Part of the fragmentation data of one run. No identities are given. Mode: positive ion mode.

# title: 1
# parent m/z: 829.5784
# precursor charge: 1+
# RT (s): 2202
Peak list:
203.0827 | 5.79
219.1583 | 100.00
644.7239 | 11.49
770.5902 | 6.26
786.6414 | 4.21
810.8263 | 14.70
811.6926 | 20.18
812.5990 | 4.31

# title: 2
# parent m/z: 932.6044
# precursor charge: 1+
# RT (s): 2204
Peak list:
283.0867 | 11.74
353.3243 | 12.06
558.4554 | 11.38
626.3611 | 29.37
627.5991 | 41.24
671.6859 | 29.76
672.6663 | 58.79
815.0447 | 17.88
847.8046 | 23.38
869.7870 | 12.40
872.7961 | 39.55
874.9043 | 27.93
888.7113 | 16.72
914.6136 | 100.00

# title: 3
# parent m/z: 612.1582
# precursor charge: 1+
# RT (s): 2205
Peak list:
149.0438 | 25.10
221.0831 | 29.15
223.0785 | 15.52
239.0936 | 17.86
285.0081 | 29.30
286.0082 | 12.59
287.0054 | 22.01
299.0593 | 18.63
301.0567 | 15.39
355.0681 | 62.94
356.0688 | 38.62
357.0659 | 100.00
402.9784 | 11.83
420.9906 | 11.61

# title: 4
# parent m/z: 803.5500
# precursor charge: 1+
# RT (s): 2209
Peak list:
137.0006 | 4.55
184.0723 | 100.00
185.0764 | 13.65
219.1735 | 21.15
220.1766 | 19.62
265.7747 | 4.43
671.8900 | 4.74

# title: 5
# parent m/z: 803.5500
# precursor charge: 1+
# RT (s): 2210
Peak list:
184.0521 | 4.44
203.1647 | 7.17
219.1473 | 100.00
220.1350 | 69.82
221.1057 | 18.82
561.3915 | 4.27
618.6772 | 6.38
729.5673 | 6.43
730.5627 | 12.52
784.7566 | 7.86
785.8308 | 59.47
786.6216 | 51.66

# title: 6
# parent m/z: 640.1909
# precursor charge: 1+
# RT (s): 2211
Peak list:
281.0034 | 100.00
297.0674 | 52.34
299.1178 | 21.53
355.1328 | 35.74
373.0992 | 22.91
576.5898 | 16.53
577.5480 | 31.96
582.3373 | 20.58
583.3613 | 60.64
594.4470 | 33.50
595.2538 | 62.84
621.5625 | 35.77
622.5003 | 38.96
623.5792 | 17.76

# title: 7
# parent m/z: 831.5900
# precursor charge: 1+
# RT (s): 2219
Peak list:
124.9987 | 4.97
184.0723 | 100.00
185.0760 | 4.00
219.1729 | 37.57
220.1768 | 29.98
221.1796 | 4.56
268.2090 | 4.02
283.0177 | 9.36
375.1643 | 4.21
592.3040 | 4.38
596.1260 | 4.20

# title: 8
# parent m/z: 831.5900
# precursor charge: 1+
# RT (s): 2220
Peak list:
184.0952 | 15.93
203.1905 | 8.62
219.1378 | 100.00
220.1862 | 93.95
221.1994 | 24.50
355.1449 | 19.04
646.6914 | 29.27
690.7633 | 12.16
691.6359 | 11.72
707.7712 | 8.59
771.6376 | 28.25
772.6873 | 17.08
812.7535 | 21.24
813.7321 | 33.11

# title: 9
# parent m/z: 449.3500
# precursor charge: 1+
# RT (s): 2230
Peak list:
85.1188 | 37.79
99.1271 | 14.43
141.0214 | 75.98
142.0549 | 63.38
143.0535 | 18.09
289.1641 | 18.38
290.1257 | 47.90
291.1281 | 50.44
307.1636 | 29.71
308.1636 | 91.41
309.2402 | 100.00
313.2464 | 33.54
393.1609 | 9.26
431.4276 | 32.84

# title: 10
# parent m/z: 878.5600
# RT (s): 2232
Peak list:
286.9914 | 36.08
577.5684 | 19.30
579.5743 | 13.24
679.6389 | 19.52
693.5698 | 60.11
791.5381 | 50.98
802.6887 | 14.92
818.5913 | 20.36
819.7289 | 15.62
820.8064 | 22.11
835.6249 | 13.62
842.5548 | 18.09
860.7120 | 100.00
861.8590 | 37.50

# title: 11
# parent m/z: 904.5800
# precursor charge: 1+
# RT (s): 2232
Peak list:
119.0850 | 4.75
184.0720 | 6.74
203.1779 | 4.72
286.9888 | 100.00
287.9918 | 15.53
304.9986 | 4.68
313.2723 | 30.44
599.5002 | 37.77

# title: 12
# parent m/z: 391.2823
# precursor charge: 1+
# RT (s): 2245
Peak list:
71.0856 | 10.27
113.0241 | 33.25
148.9519 | 91.06
167.0455 | 19.84
261.0878 | 18.90
279.1412 | 100.00
373.3716 | 6.23

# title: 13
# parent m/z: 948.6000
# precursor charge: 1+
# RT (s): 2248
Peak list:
644.3746 | 14.92
674.4261 | 13.00
766.6052 | 15.26
846.8645 | 14.71
871.3829 | 18.87
872.4586 | 100.00
886.6406 | 13.10
889.6357 | 13.87
896.3857 | 9.31
905.7258 | 9.38
912.3882 | 10.77
913.9127 | 13.76
930.9528 | 28.08
931.8721 | 34.57

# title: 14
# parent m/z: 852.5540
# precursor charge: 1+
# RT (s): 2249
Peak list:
184.0638 | 13.42
599.4828 | 14.92
653.6509 | 15.56
667.6240 | 53.71
711.7009 | 9.38
747.6930 | 8.34
754.7500 | 10.26
765.6180 | 15.36
767.5463 | 37.65
771.8118 | 8.73
792.5199 | 11.51
794.6084 | 62.94
809.7690 | 10.36
834.5955 | 100.00

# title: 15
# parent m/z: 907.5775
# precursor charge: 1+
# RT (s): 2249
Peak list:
283.0176 | 100.00
339.2878 | 6.34
625.5157 | 10.03
647.4960 | 13.01

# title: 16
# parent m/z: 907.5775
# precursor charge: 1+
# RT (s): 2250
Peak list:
282.9674 | 25.37
602.5474 | 6.23
625.5233 | 11.10
647.5686 | 100.00
648.5668 | 4.98

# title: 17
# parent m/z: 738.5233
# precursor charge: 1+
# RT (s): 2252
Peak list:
290.1013 | 8.49
364.2314 | 24.07
375.2529 | 100.00
566.5581 | 9.43
597.6090 | 59.42
602.5686 | 12.16
613.6001 | 10.03
630.5333 | 14.83
647.6447 | 12.29
675.4772 | 17.14
682.5555 | 8.42
693.5990 | 16.67
720.5461 | 78.42
721.5908 | 17.35

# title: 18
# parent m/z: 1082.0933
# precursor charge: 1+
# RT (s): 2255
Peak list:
573.1735 | 14.45
601.0452 | 62.60
1063.9596 | 10.39
1065.1111 | 100.00

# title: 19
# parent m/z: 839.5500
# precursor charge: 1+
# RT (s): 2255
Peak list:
93.0695 | 4.17
95.0850 | 9.28
119.0861 | 5.86
176.9892 | 4.30
184.0722 | 67.87
198.9729 | 100.00
373.2070 | 12.26
542.2554 | 4.04
561.2627 | 8.76
654.5461 | 7.23
795.5635 | 4.62

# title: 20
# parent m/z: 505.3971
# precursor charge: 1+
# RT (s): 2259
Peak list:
176.1805 | 12.05
382.4228 | 13.73
392.7198 | 10.68
405.4432 | 13.98
408.4574 | 17.77
424.4455 | 16.20
429.3716 | 13.79
431.1963 | 11.90
442.3565 | 11.25
447.3543 | 16.30
460.3852 | 77.49
463.5404 | 11.55
487.4716 | 100.00
488.9638 | 25.17

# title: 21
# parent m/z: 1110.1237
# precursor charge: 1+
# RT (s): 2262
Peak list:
241.1288 | 29.49
375.2893 | 32.86
577.5781 | 27.76
647.6904 | 29.08
758.7167 | 29.61
884.9084 | 31.84
948.6198 | 65.92
989.8971 | 49.63
992.7124 | 33.18
1016.7410 | 31.52
1034.3872 | 37.94
1050.9031 | 43.55
1091.7799 | 79.30
1092.8528 | 100.00

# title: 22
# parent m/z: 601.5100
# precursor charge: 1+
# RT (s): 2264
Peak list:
204.1166 | 4.29
265.2600 | 4.40
269.2397 | 5.02
270.2139 | 6.35
313.2795 | 54.49
314.2637 | 100.00
315.2724 | 58.45
319.3087 | 4.08
583.5150 | 5.28

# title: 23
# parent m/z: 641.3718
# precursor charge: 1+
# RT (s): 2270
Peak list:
194.9529 | 100.00
196.0369 | 24.19
355.2558 | 13.06
371.1433 | 5.75
445.2311 | 8.91
543.4308 | 8.51
561.5511 | 5.44
579.5911 | 19.70
582.4647 | 5.87
593.2570 | 10.90
597.5807 | 6.71
623.8881 | 12.05
624.6170 | 34.55
625.6115 | 17.80

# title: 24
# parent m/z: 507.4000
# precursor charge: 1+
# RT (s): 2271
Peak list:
155.0988 | 22.84
156.1090 | 9.13
225.0675 | 5.71
283.1695 | 5.27
290.1983 | 5.56
447.4051 | 20.34
448.3976 | 26.05
449.3846 | 12.76
460.5140 | 5.95
462.2285 | 100.00
462.9934 | 6.09
471.5644 | 9.76
488.4493 | 6.39
489.4689 | 95.31

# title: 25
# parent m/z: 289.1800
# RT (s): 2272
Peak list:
88.1026 | 9.39
106.0886 | 21.89
107.0887 | 14.97
171.1839 | 7.18
228.1613 | 10.56
229.0435 | 22.49
230.1589 | 5.98
232.2070 | 5.94
233.2917 | 8.29
244.1678 | 11.84
245.0051 | 7.08
248.0439 | 7.32
271.2156 | 100.00
272.2279 | 9.50

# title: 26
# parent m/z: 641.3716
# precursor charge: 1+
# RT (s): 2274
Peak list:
194.9545 | 100.00
456.3596 | 4.35
577.6959 | 5.59
623.5439 | 8.67
624.5345 | 4.42

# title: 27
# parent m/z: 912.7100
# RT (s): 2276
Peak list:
584.2980 | 20.80
599.7750 | 18.77
608.6376 | 17.43
649.6635 | 57.91
652.6426 | 30.64
653.6058 | 21.20
727.6085 | 63.53
791.7129 | 17.20
792.6418 | 18.64
825.6345 | 21.07
827.5973 | 23.27
849.7091 | 35.11
852.6404 | 19.25
894.6064 | 100.00

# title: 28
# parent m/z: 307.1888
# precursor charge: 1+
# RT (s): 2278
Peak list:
99.1209 | 9.65
141.1012 | 23.49
148.9964 | 100.00
167.0115 | 41.21
289.1052 | 22.55

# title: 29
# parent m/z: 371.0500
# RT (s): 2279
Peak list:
128.9832 | 13.62
147.0352 | 11.70
195.0218 | 23.19
241.1090 | 13.78
259.1169 | 34.91
294.9783 | 11.68
311.0191 | 9.06
329.0511 | 100.00
353.1454 | 28.81
355.1069 | 23.86

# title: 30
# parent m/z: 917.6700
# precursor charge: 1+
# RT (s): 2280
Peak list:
469.3238 | 55.52
470.3468 | 100.00
471.3630 | 59.72
899.7090 | 4.82

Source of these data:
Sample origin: Mus musculus
Instrument: LTQ Orbitrap Velos
Study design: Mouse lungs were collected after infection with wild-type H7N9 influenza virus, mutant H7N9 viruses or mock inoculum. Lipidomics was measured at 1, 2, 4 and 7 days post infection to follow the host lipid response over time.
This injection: material: lung; time: 1 days; method: lipidomics LC-MS/MS positive mode, LTQ Orbitrap Velos
Dataset: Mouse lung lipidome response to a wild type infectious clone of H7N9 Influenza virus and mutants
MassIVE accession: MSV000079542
